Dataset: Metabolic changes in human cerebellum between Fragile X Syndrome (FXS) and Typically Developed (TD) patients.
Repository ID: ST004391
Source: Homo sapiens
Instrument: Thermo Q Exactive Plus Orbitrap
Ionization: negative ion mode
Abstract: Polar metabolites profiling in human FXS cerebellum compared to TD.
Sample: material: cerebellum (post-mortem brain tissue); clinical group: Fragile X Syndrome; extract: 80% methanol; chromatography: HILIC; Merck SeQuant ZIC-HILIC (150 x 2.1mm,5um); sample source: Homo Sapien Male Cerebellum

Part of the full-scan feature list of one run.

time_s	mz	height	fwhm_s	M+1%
364	177.077	2.1e4	7	-
364	136.996	2.1e4	9	-
364	294.831	2.0e4	25	-
364	183.138	2.0e4	10	-
364	336.796	2.0e4	20	-
365	245.971	4.6e4	12	-
365	119.034	4.6e4	15	-
365	126.986	3.9e4	9	-
365	224.916	3.7e4	9	-
365	340.796	3.3e4	74	-
365	207.139	2.6e4	6	-
365	116.034	2.6e4	23	-
367	220.975	6.8e4	10	-
367	116.923	2.8e4	6	-
367	190.848	2.5e4	56	-
367	169.086	2.1e4	12	-
367	133.065	2.1e4	23	-
367	288.966	4.0e4	11	-
368	100.984	1.4e5	28	-
368	242.078	1.4e5	10	9
368	283.079	1.2e5	12	-
368	92.928	1.1e5	72	-
368	91.029	4.5e4	4	-
368	72.008	2.8e4	117	-
368	267.099	2.3e4	38	-
368	150.001	2.0e4	20	-
370	118.926	1.4e5	102	-
370	338.795	3.0e4	26	-
370	334.798	2.2e4	31	-
371	90.922	1.4e5	110	-
371	74.992	2.1e4	10	-
372	139.006	2.1e4	64	-
372	194.876	2.0e4	22	-
374	107.035	1.7e5	13	-
374	91.029	5.3e4	7	-
374	134.035	3.5e4	18	-
374	107.043	2.7e4	6	-
374	147.067	2.7e4	10	-
374	124.050	2.5e4	16	-
374	174.905	2.1e4	7	-
374	110.035	2.1e4	10	-
375	182.864	2.7e4	23	-
375	342.988	2.3e4	10	-
375	85.998	2.3e4	25	-
377	189.087	7.2e4	19	-
377	97.028	3.0e4	10	-
377	306.058	2.4e4	11	-
377	149.033	2.1e4	7	-
378	143.915	1.5e5	99	-
378	100.984	1.4e5	9	-
378	150.041	1.3e5	13	-
378	185.092	5.2e4	16	-
378	360.998	2.5e4	10	-
378	172.023	2.2e4	13	-
378	74.989	1.9e4	18	-
380	160.892	1.2e5	236	-
380	165.076	7.8e4	12	-
380	216.869	2.1e4	32	-
381	87.044	1.3e5	6	-
381	101.060	1.2e5	35	-
381	152.923	4.1e4	196	-
381	121.051	3.2e4	10	-
381	127.039	2.5e4	16	-
381	82.953	2.2e4	42	-
381	136.996	2.1e4	22	-
381	111.008	2.0e4	6	-
383	206.046	5.9e4	104	-
383	326.088	3.6e4	10	18
383	108.019	3.0e4	16	-
383	153.030	2.7e4	20	-
383	172.105	2.4e4	20	-
383	188.981	2.4e4	9	-
383	200.173	2.0e4	12	-
383	119.034	1.9e4	9	-
384	133.991	1.6e5	18	-
384	116.931	6.0e4	20	-
384	165.005	2.7e4	13	-
384	224.956	2.0e4	9	-
384	286.025	2.0e4	14	-
386	173.007	9.7e4	12	-
386	152.022	5.3e4	12	-
386	248.957	5.2e4	9	-
386	116.933	2.7e4	9	-
386	251.951	6.0e4	12	-
387	214.021	1.6e5	13	-
387	118.926	1.5e5	16	-
387	236.004	8.1e4	15	-
387	290.944	4.2e4	12	-
387	116.923	3.3e4	9	-
387	268.962	2.8e4	12	-
387	213.000	2.6e4	12	-
387	162.066	2.5e4	19	-
387	325.042	2.5e4	9	-
387	144.915	2.3e4	32	-
387	362.114	2.2e4	10	-
389	168.102	2.6e4	25	-
389	194.876	2.4e4	26	-
389	296.074	2.2e4	9	-
389	164.954	2.0e4	16	-
389	215.997	2.0e4	7	-
389	187.061	1.9e4	9	-
390	233.992	3.2e4	7	27
390	172.105	2.8e4	25	-
390	94.992	2.1e4	16	-
390	109.941	2.0e4	38	-
391	100.932	5.1e4	12	-
391	140.071	4.1e4	206	-
391	190.001	3.0e4	12	-
393	143.915	1.5e5	18	-
393	252.921	3.8e4	9	-
393	97.028	3.2e4	7	-
393	286.189	2.6e4	19	-
393	143.034	2.5e4	42	-
393	188.939	2.2e4	16	-
393	167.053	2.2e4	7	-
393	173.056	2.2e4	10	-
394	214.898	3.1e4	104	-
394	166.956	2.0e4	35	-
396	100.984	1.5e5	75	-
396	99.925	1.0e5	115	-
396	116.931	3.4e4	25	-
396	162.959	3.1e4	20	-
396	74.992	2.9e4	47	-
396	216.869	2.1e4	12	-
397	156.894	9.5e4	258	-
397	186.078	8.2e4	12	-
397	91.029	7.8e4	6	-
397	258.182	6.5e4	18	-
397	122.035	6.1e4	12	-
397	131.034	5.8e4	7	-
397	162.066	4.3e4	19	-
397	133.051	4.1e4	18	-
399	116.923	3.1e4	6	-
399	115.050	2.4e4	12	-
399	183.138	2.1e4	15	-
399	304.067	1.9e4	12	-
400	219.098	2.9e4	18	-
400	133.065	2.1e4	19	-
402	134.071	3.3e4	7	-
402	199.097	2.5e4	13	-
402	111.044	2.2e4	22	-
402	116.034	2.0e4	20	-
402	99.044	1.9e4	38	-
403	84.008	1.9e5	13	-
403	182.854	2.7e4	10	-
403	99.007	2.5e4	41	-
403	85.998	2.0e4	12	-
405	254.015	1.4e5	60	-
405	131.035	9.9e4	6	-
405	136.051	9.1e4	13	-
405	148.051	9.0e4	13	-
405	239.871	8.2e4	111	-
405	92.024	8.1e4	13	-
405	134.035	7.9e4	12	-
405	120.056	7.6e4	18	-
405	150.066	7.2e4	16	-
405	130.040	6.7e4	12	-
405	121.051	6.0e4	20	-
405	107.043	5.5e4	12	-
405	105.045	5.2e4	19	-
405	189.077	4.4e4	19	-
405	110.035	4.3e4	9	-
405	95.024	4.2e4	22	-
405	124.050	4.1e4	16	-
405	175.062	4.0e4	9	-
405	144.056	3.9e4	6	-
405	198.078	3.7e4	13	-
405	111.055	3.6e4	12	-
405	95.984	3.5e4	139	-
405	187.061	3.2e4	22	-
405	108.019	3.0e4	7	-
405	136.918	3.0e4	92	-
405	184.061	2.5e4	12	-
405	231.976	2.4e4	10	-
405	155.070	2.3e4	35	-
406	105.018	1.2e5	6	-
406	245.114	1.0e5	13	-
406	279.099	3.0e4	16	26
406	269.024	2.4e4	20	-
406	244.987	2.2e4	10	-
406	227.103	2.6e4	14	11
408	179.055	8.1e4	10	-
408	145.061	4.5e4	15	-
408	91.029	4.0e4	6	-
408	319.984	2.4e4	11	-
408	106.917	2.0e4	35	-
409	91.021	1.9e5	38	-
409	187.108	5.8e4	10	-
409	116.931	3.6e4	12	-
409	110.975	2.4e4	72	-
409	219.991	2.1e4	32	-
409	101.034	2.0e4	18	-
409	253.997	3.2e4	13	-
410	202.048	1.3e5	13	-
410	391.155	4.0e4	9	18
410	116.923	3.4e4	16	-
410	319.969	3.0e4	10	-
410	133.065	2.6e4	20	-
411	242.041	3.8e4	12	-
412	105.018	1.4e5	7	-
